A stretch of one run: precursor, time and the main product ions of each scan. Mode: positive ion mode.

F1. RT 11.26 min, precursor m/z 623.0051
269.930:6; 287.942:8; 289.944:9; 290.931:6; 331.954:14; 351.956:9; 353.958:7; 373.962:5; 393.968:29; 395.965:5; 413.973:14; 415.971:12; 455.984:22; 457.979:6; 475.992:23; 477.988:42; 478.992:7; 540.005:100; 541.006:13; 558.014:31; 621.388:5; 621.420:5

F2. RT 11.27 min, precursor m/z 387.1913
136.109:6; 152.047:5; 206.188:10; 207.194:5; 208.204:5; 225.099:5; 236.147:5; 237.097:6; 237.152:6; 238.106:4; 239.116:8; 240.119:5; 240.171:16; 258.186:6; 323.244:17; 324.255:4; 336.219:6; 339.242:10; 341.257:10; 351.242:100; 352.245:21; 369.200:16

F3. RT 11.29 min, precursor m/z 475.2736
121.028:3; 136.109:4; 211.120:28; 212.121:8; 220.203:7; 225.099:3; 227.130:4; 237.108:4; 239.116:26; 240.120:4; 251.113:3; 330.131:4; 331.139:3; 337.258:4; 351.239:9; 352.246:3; 363.240:5; 429.288:4; 432.206:4; 457.284:100; 458.290:35; 459.292:5

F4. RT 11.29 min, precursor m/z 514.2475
132.042:12; 211.082:7; 225.098:8; 226.108:12; 237.100:10; 238.107:8; 312.115:6; 328.140:9; 340.142:16; 341.149:5; 349.227:7; 352.141:6; 356.137:22; 357.139:6; 368.139:100; 369.142:33; 370.153:11; 394.156:9; 468.265:11; 469.267:5; 478.250:6; 496.262:8

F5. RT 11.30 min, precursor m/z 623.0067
269.933:6; 289.940:7; 331.953:9; 333.951:4; 338.211:10; 349.966:5; 351.961:7; 353.951:6; 363.241:4; 371.971:5; 393.968:16; 413.978:14; 415.973:14; 455.988:18; 457.988:5; 475.996:21; 477.987:36; 479.006:4; 540.004:100; 541.006:11; 558.016:28; 559.023:6

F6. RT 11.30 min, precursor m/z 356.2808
97.085:10; 101.041:22; 110.096:26; 119.050:18; 133.065:12; 136.110:18; 146.058:14; 147.079:10; 175.117:11; 209.073:18; 210.222:30; 222.181:10; 227.077:14; 227.113:12; 237.070:9; 240.180:12; 246.181:10; 258.184:13; 311.246:12; 337.218:16; 339.241:100; 340.243:21

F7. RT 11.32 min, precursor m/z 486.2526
147.114:11; 149.021:13; 177.085:20; 204.171:15; 206.192:19; 209.111:11; 211.119:39; 220.163:11; 239.113:44; 240.083:18; 241.095:75; 242.097:22; 252.112:13; 328.142:41; 335.204:12; 339.236:20; 353.219:100; 354.222:39; 440.270:33; 444.355:11; 451.337:11; 468.262:24

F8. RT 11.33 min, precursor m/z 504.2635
206.188:14; 211.120:67; 212.125:16; 220.202:8; 225.101:10; 235.085:8; 239.116:100; 240.119:25; 251.117:8; 300.148:11; 328.144:13; 335.212:7; 337.226:9; 339.241:7; 360.146:7; 363.240:7; 440.270:30; 441.271:17; 468.262:42; 469.270:21; 487.295:100; 488.296:17

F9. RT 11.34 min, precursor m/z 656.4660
99.080:6; 115.073:11; 117.088:3; 157.120:24; 215.162:9; 301.139:27; 302.140:5; 339.238:4; 340.141:2; 356.134:2; 379.233:100; 380.237:24; 381.236:2

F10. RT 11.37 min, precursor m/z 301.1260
112.073:58; 121.097:100; 133.086:55; 135.121:49; 136.066:44; 137.002:49; 165.124:47; 180.072:48; 190.075:40; 210.217:48; 223.127:39; 236.066:56; 241.142:40; 243.071:43; 250.977:37; 254.158:39; 266.254:41; 267.013:34; 281.183:42; 282.306:64; 284.288:45; 298.108:34

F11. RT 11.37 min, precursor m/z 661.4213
301.139:23; 302.143:14; 303.144:2; 305.210:2; 365.258:4; 379.233:89; 380.236:100; 381.240:19; 382.244:2

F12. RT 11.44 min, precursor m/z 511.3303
97.087:3; 136.109:12; 206.188:11; 207.196:11; 208.202:5; 234.184:4; 239.118:5; 246.180:4; 339.241:18; 340.245:5; 341.256:6; 349.226:6; 351.241:7; 365.223:6; 447.338:3; 457.319:6; 475.331:26; 476.336:8; 493.341:100; 494.344:33; 495.346:5; 508.256:3

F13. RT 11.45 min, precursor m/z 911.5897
117.089:11; 169.072:9; 175.135:16; 239.116:13; 339.238:17; 349.233:12; 371.235:9; 397.232:9; 405.252:10; 408.216:9; 466.286:29; 467.267:9; 494.276:9; 494.341:12; 496.269:9; 508.255:13; 510.260:12; 533.335:100; 534.336:29; 555.327:13; 909.449:9; 909.607:38

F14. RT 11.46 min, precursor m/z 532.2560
173.099:67; 220.173:37; 225.103:71; 238.212:51; 239.110:75; 251.118:40; 270.177:59; 287.076:38; 323.200:55; 323.247:36; 339.239:79; 344.136:36; 350.224:41; 365.249:46; 367.240:58; 386.237:50; 502.276:78; 505.339:100; 511.177:61; 515.318:82; 529.277:40; 530.286:39

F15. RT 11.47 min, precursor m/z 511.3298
97.087:4; 136.109:17; 137.096:3; 206.188:15; 207.196:14; 208.202:5; 239.115:4; 246.183:5; 323.246:3; 339.242:15; 341.259:4; 349.226:6; 350.230:4; 351.240:4; 365.217:4; 457.324:3; 465.348:3; 475.330:31; 476.336:10; 493.342:100; 494.343:31; 495.349:5

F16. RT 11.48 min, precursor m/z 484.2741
199.123:2; 206.187:7; 211.121:14; 212.123:3; 237.100:8; 238.109:3; 239.115:20; 240.120:5; 250.109:3; 251.116:12; 252.122:2; 263.113:3; 321.231:3; 323.245:5; 337.222:3; 349.225:100; 350.229:26; 351.229:3; 353.150:3; 466.283:32; 467.288:14; 468.291:3

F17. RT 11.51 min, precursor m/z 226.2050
98.057:34; 104.052:38; 106.068:52; 112.076:40; 112.092:34; 123.014:32; 123.075:47; 126.129:43; 128.107:100; 134.099:49; 142.122:92; 143.129:33; 185.200:39; 188.231:44; 191.998:49; 192.976:32; 196.186:39; 197.121:40; 199.079:48; 209.031:39; 211.020:40; 224.232:34

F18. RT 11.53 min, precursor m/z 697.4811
97.063:12; 115.073:40; 116.074:11; 117.089:25; 124.078:16; 146.095:8; 157.120:100; 158.121:17; 168.106:8; 175.133:12; 189.061:8; 233.177:11; 299.133:11; 339.244:12; 341.211:16; 357.254:14; 437.324:10; 505.347:11; 631.249:10; 695.174:11; 695.473:11; 697.476:8

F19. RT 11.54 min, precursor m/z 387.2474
97.086:9; 98.097:8; 110.096:8; 122.096:7; 136.111:8; 146.057:8; 204.172:9; 208.204:12; 238.211:9; 240.171:15; 248.193:8; 258.184:7; 261.066:12; 262.078:8; 323.246:12; 339.244:11; 341.260:29; 342.265:7; 351.241:100; 352.245:27; 370.083:14; 385.293:9

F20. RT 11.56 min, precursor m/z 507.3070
177.086:100; 178.089:17; 179.093:3; 193.118:9; 207.097:33; 208.102:6; 209.110:3; 223.125:9; 227.122:2; 230.148:2; 243.116:4; 249.143:2; 253.139:14; 283.143:4; 295.186:6; 325.198:4; 329.189:7; 339.239:3; 349.228:2; 367.243:2; 381.193:3; 421.219:5

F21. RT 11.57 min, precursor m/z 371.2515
97.085:13; 110.096:12; 136.110:42; 146.057:9; 150.125:5; 164.141:5; 175.121:7; 206.187:4; 214.105:4; 215.118:6; 221.211:21; 222.218:10; 224.234:25; 227.115:10; 240.125:4; 254.188:4; 260.198:11; 272.198:4; 278.212:6; 325.262:7; 353.258:100; 354.258:22

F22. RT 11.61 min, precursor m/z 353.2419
97.087:9; 112.073:6; 123.105:6; 131.084:12; 133.100:8; 136.109:100; 137.113:20; 138.118:6; 150.126:6; 164.134:9; 168.095:6; 179.069:6; 191.072:8; 208.199:7; 212.079:7; 220.207:9; 221.209:26; 223.120:8; 260.200:28; 306.139:13; 308.131:6; 351.214:8

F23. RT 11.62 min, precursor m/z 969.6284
117.088:48; 157.116:18; 168.109:14; 175.130:30; 233.169:16; 239.113:21; 320.248:12; 350.266:12; 393.260:15; 467.319:18; 522.266:100; 523.273:43; 524.280:13; 596.364:11; 598.384:19; 599.403:15; 795.546:11; 948.699:13; 965.710:20; 966.729:16; 967.652:20; 967.710:20

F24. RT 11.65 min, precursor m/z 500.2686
211.120:38; 212.124:4; 220.203:15; 237.099:7; 238.106:5; 239.115:57; 240.120:6; 251.115:19; 300.148:7; 328.143:7; 335.246:5; 351.239:7; 353.260:8; 363.241:100; 364.246:34; 371.267:29; 454.284:18; 455.282:4; 480.299:30; 481.298:12; 482.285:19; 483.280:4

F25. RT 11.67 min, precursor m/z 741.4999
353.255:18; 354.258:4; 371.267:100; 372.271:24; 373.277:3

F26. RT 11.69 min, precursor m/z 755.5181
99.078:32; 102.067:15; 115.072:34; 117.088:24; 157.120:100; 168.104:11; 215.160:28; 233.172:12; 339.234:11; 356.134:9; 371.259:10; 409.260:9; 438.284:9; 457.235:11; 525.350:10; 647.453:10; 679.449:20; 751.506:10; 752.510:28; 752.989:20; 753.477:15; 753.522:12

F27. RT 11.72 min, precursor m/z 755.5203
99.076:13; 115.073:44; 117.087:8; 124.076:12; 146.094:10; 157.119:100; 158.126:14; 175.128:13; 215.156:17; 233.175:17; 339.240:13; 356.136:9; 361.233:15; 384.215:9; 393.256:8; 447.287:8; 563.366:10; 679.466:9; 737.497:13; 752.494:26; 752.997:14; 753.494:13

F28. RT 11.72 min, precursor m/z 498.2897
199.120:10; 211.120:21; 220.205:17; 237.099:10; 239.116:23; 240.116:8; 251.115:19; 293.200:5; 339.242:10; 351.201:16; 352.211:8; 353.213:5; 353.260:5; 363.242:100; 364.243:25; 365.255:6; 479.291:9; 480.297:29; 481.292:7; 481.320:6; 482.274:8; 496.331:11

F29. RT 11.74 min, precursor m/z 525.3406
97.088:4; 136.108:12; 220.204:13; 221.210:17; 222.215:5; 239.114:6; 248.201:5; 260.196:7; 337.258:4; 339.236:6; 353.257:24; 355.273:7; 363.242:7; 365.255:7; 379.234:7; 471.338:9; 489.347:21; 490.350:10; 505.340:7; 507.357:100; 508.361:34; 509.366:8

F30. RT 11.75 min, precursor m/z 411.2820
97.086:8; 136.109:25; 137.112:3; 150.123:4; 192.172:6; 193.181:5; 194.185:4; 206.189:12; 207.195:8; 208.205:5; 239.111:4; 246.185:3; 251.118:5; 282.219:5; 300.230:3; 323.245:4; 337.219:3; 339.241:6; 351.242:6; 365.296:6; 393.288:100; 394.292:25

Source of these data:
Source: Pseudoalteromonas sp.
Acquired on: maXis
Sample: treatment: monoculture (no partner); extract: ethyl acetate; strain: CO133X; medium: M1 agar
Title: Pseudoalteromonas sp. genome mining.
Tags: Pseudoalteromonas PKS NRPS
